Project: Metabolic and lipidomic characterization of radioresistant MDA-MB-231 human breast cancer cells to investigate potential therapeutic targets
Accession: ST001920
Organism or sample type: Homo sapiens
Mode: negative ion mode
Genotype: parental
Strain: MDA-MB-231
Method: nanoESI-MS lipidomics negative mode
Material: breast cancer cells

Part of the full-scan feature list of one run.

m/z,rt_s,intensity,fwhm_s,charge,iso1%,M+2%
594.5,1,6.8e3,1,-,-,-
585.2,1,1.2e4,3,-,-,-
584.4,2,1.2e4,2,-,-,-
584.4,2,1.1e4,4,-,-,-
760.1,3,6.9e3,1,-,-,-
760.2,3,1.0e4,11,-,-,-
565.7,3,8.0e3,3,-,-,-
564.6,4,8.3e3,1,-,-,-
559.3,4,6.3e3,2,-,-,-
760.0,4,6.9e3,3,-,-,-
509.1,4,6.9e3,6,-,-,-
536.2,4,8.5e3,11,-,-,-
585.8,4,7.0e3,6,-,-,-
760.6,5,7.1e3,3,-,-,-
562.2,5,1.2e4,9,-,-,-
587.4,5,6.4e3,2,-,-,-
788.6,5,8.9e3,4,-,-,-
559.0,5,7.1e3,6,-,-,-
585.1,5,1.3e4,1,-,-,-
564.4,5,1.1e4,1,-,-,-
747.6,5,6.6e3,6,-,-,-
537.7,5,7.0e3,1,-,-,-
584.5,6,1.1e4,1,-,-,-
565.1,6,1.2e4,6,1,59,-
747.6,6,6.4e3,6,-,-,-
611.0,6,6.3e3,7,-,-,-
561.3,7,7.0e3,3,-,-,-
539.1,7,6.5e3,7,-,-,-
785.5,7,1.0e4,3,-,-,-
759.8,7,6.6e3,3,-,-,-
594.2,7,9.2e3,9,-,-,-
509.0,7,6.7e3,6,-,-,-
537.2,7,1.4e4,1,-,-,-
887.6,7,7.0e3,5,-,-,-
584.5,7,1.0e4,1,-,-,-
863.6,7,6.7e3,3,-,-,-
885.7,7,8.1e3,1,-,-,-
538.1,7,6.4e3,18,-,-,-
562.8,8,1.7e4,2,-,-,-
537.1,8,1.5e4,8,-,-,-
584.1,8,7.8e3,3,-,-,-
887.6,8,6.5e3,4,-,-,-
511.0,8,6.4e3,15,1,41,-
585.1,8,1.4e4,4,-,-,-
534.7,8,1.0e4,1,-,-,-
559.0,9,7.0e3,7,-,-,-
558.6,9,6.4e3,1,-,-,-
537.3,9,1.2e4,1,-,-,-
562.0,9,9.0e3,5,-,-,-
511.2,9,6.4e3,1,-,-,-
565.7,9,7.8e3,3,-,-,-
587.3,9,7.2e3,2,-,-,-
559.0,9,7.2e3,6,-,-,-
609.0,9,6.6e3,8,-,-,-
565.1,10,1.3e4,6,-,-,-
534.8,10,9.0e3,1,-,-,-
566.1,10,8.4e3,11,-,-,-
584.3,10,8.8e3,6,-,-,-
760.3,10,8.0e3,7,1,67,-
788.4,11,9.7e3,3,-,-,-
566.3,11,6.9e3,3,-,-,-
564.7,11,1.1e4,3,-,-,-
786.0,11,1.1e4,14,-,-,-
594.2,11,9.4e3,6,1,51,-
536.6,11,9.1e3,2,-,-,-
760.5,11,8.8e3,5,-,-,-
539.1,11,6.3e3,12,-,-,-
885.6,11,8.9e3,5,-,-,-
561.9,11,6.9e3,2,-,-,-
584.4,11,1.3e4,7,-,-,-
534.8,11,1.0e4,4,-,-,-
509.0,11,6.6e3,12,-,-,-
586.9,11,9.8e3,10,1,45,-
789.0,12,6.8e3,2,-,-,-
586.7,12,7.8e3,3,-,-,-
536.2,12,8.5e3,12,-,-,-
558.8,12,7.3e3,11,-,-,-
537.1,12,1.5e4,3,-,-,-
885.7,13,7.8e3,2,1,83,-
863.6,13,6.8e3,4,-,-,-
563.9,13,1.0e4,1,-,-,-
608.9,13,7.3e3,4,-,-,-
610.5,13,6.6e3,26,-,-,-
760.4,13,8.4e3,6,-,-,-
787.1,13,7.9e3,11,-,-,-
537.0,13,1.4e4,2,-,-,-
760.0,14,7.9e3,8,-,-,-
562.4,14,1.4e4,2,-,-,-
887.6,14,7.1e3,6,-,-,-
562.9,14,1.9e4,6,-,-,-
562.2,14,7.8e3,3,-,-,-
585.2,15,1.1e4,1,-,-,-
564.5,15,1.0e4,2,-,-,-
594.1,15,8.7e3,2,-,-,-
787.5,15,7.6e3,14,-,-,-
563.8,15,8.8e3,2,-,-,-
561.0,15,8.6e3,8,-,-,-
584.1,15,7.2e3,1,-,-,-
788.4,15,1.1e4,6,-,-,-
561.1,15,8.5e3,5,-,-,-
566.0,15,7.5e3,3,-,-,-
583.1,15,6.5e3,17,-,-,-
885.7,15,8.2e3,4,-,-,-
509.2,15,6.3e3,9,-,-,-
564.2,16,1.2e4,6,-,-,-
786.6,16,1.1e4,10,-,-,-
563.8,16,1.0e4,3,-,-,-
536.4,16,8.6e3,4,-,-,-
887.6,16,6.5e3,4,-,-,-
537.1,16,1.6e4,6,-,-,-
786.1,16,1.3e4,15,-,-,-
609.0,16,7.2e3,4,-,-,-
534.7,16,1.0e4,2,-,-,-
585.0,17,1.4e4,7,-,-,-
565.0,17,1.3e4,14,-,-,-
608.9,17,6.6e3,5,-,-,-
863.6,17,6.7e3,3,1,54,-
747.6,18,6.5e3,6,-,-,-
566.3,18,6.6e3,1,-,-,-
582.8,18,6.9e3,5,-,-,-
566.2,18,9.1e3,9,-,-,-
535.1,19,1.2e4,11,-,-,-
565.3,19,1.1e4,3,-,-,-
594.1,19,1.0e4,5,1,50,-
562.3,19,8.9e3,3,-,-,-
788.0,19,9.0e3,8,-,-,-
536.2,19,7.4e3,6,-,-,-
787.1,19,7.2e3,12,-,-,-
564.0,19,1.2e4,5,-,-,-
586.1,19,7.6e3,16,-,-,-
535.1,19,1.2e4,6,-,-,-
885.5,19,9.8e3,14,1,51,-
536.0,19,7.1e3,4,-,-,-
887.7,19,6.5e3,2,-,-,-
559.2,19,6.3e3,2,-,-,-
563.5,20,1.6e4,1,-,-,-
885.7,20,7.6e3,1,1,65,-
566.3,20,6.9e3,1,-,-,-
537.1,20,1.4e4,3,-,-,-
561.2,20,8.3e3,2,-,-,-
584.5,20,1.3e4,7,-,-,-
785.4,20,6.9e3,3,-,-,-
539.1,20,6.3e3,6,-,-,-
747.6,20,7.2e3,2,-,-,-
594.3,20,9.3e3,1,1,57,-
785.5,21,7.8e3,1,-,-,-
760.3,21,7.7e3,8,-,-,-
562.9,21,1.8e4,2,-,-,-
560.9,21,8.7e3,8,-,-,-
559.0,21,7.6e3,12,-,-,-
536.7,21,1.5e4,2,-,-,-
565.3,21,1.1e4,1,-,-,-
509.1,21,6.7e3,3,-,-,-
786.0,21,1.1e4,6,-,-,-
562.3,21,8.2e3,3,-,-,-
586.0,21,7.3e3,12,-,-,-
887.7,21,7.2e3,3,-,-,-
747.6,22,6.6e3,2,1,64,-
563.0,22,2.3e4,23,-,-,-
564.5,22,9.9e3,1,-,-,-
536.2,22,6.6e3,2,-,-,-
559.1,22,7.5e3,2,-,-,-
538.2,22,6.4e3,6,-,-,-
608.8,22,6.4e3,9,-,-,-
561.9,22,7.8e3,11,-,-,-
585.0,22,1.4e4,7,-,-,-
584.1,23,8.5e3,6,-,-,-
565.9,23,7.0e3,3,-,-,-
885.7,23,8.7e3,1,-,-,-
887.6,23,6.6e3,3,-,-,-
563.9,23,1.1e4,3,-,-,-
536.6,23,9.5e3,2,-,-,-
583.0,23,6.7e3,12,-,-,-
566.3,23,8.2e3,6,-,-,-
608.7,23,6.8e3,15,-,-,-
788.4,24,1.1e4,13,-,-,-
786.6,24,9.9e3,6,-,-,-
586.9,24,1.0e4,12,-,-,-
561.4,24,7.5e3,6,-,-,-
536.0,24,7.4e3,6,-,-,-
508.9,24,6.8e3,4,-,-,-
585.1,24,1.4e4,4,-,-,-
760.0,24,8.4e3,9,-,-,-
564.4,25,9.8e3,2,-,-,-
509.1,25,6.3e3,4,-,-,-
536.6,25,1.1e4,1,-,-,-
561.0,25,9.3e3,12,-,-,-
563.2,25,2.1e4,1,-,-,-
785.9,25,1.1e4,3,-,-,-
564.6,26,1.0e4,2,1,57,-
584.7,26,1.4e4,7,-,-,-
887.6,26,8.0e3,2,-,-,-
564.3,26,1.1e4,2,-,-,-
594.3,26,1.0e4,4,-,-,-
536.1,26,7.5e3,3,-,-,-
787.3,26,7.2e3,12,-,-,-
558.9,26,7.6e3,7,-,-,-
535.4,26,9.7e3,1,-,-,-
537.8,26,7.0e3,5,-,-,-
538.1,27,6.4e3,11,-,-,-
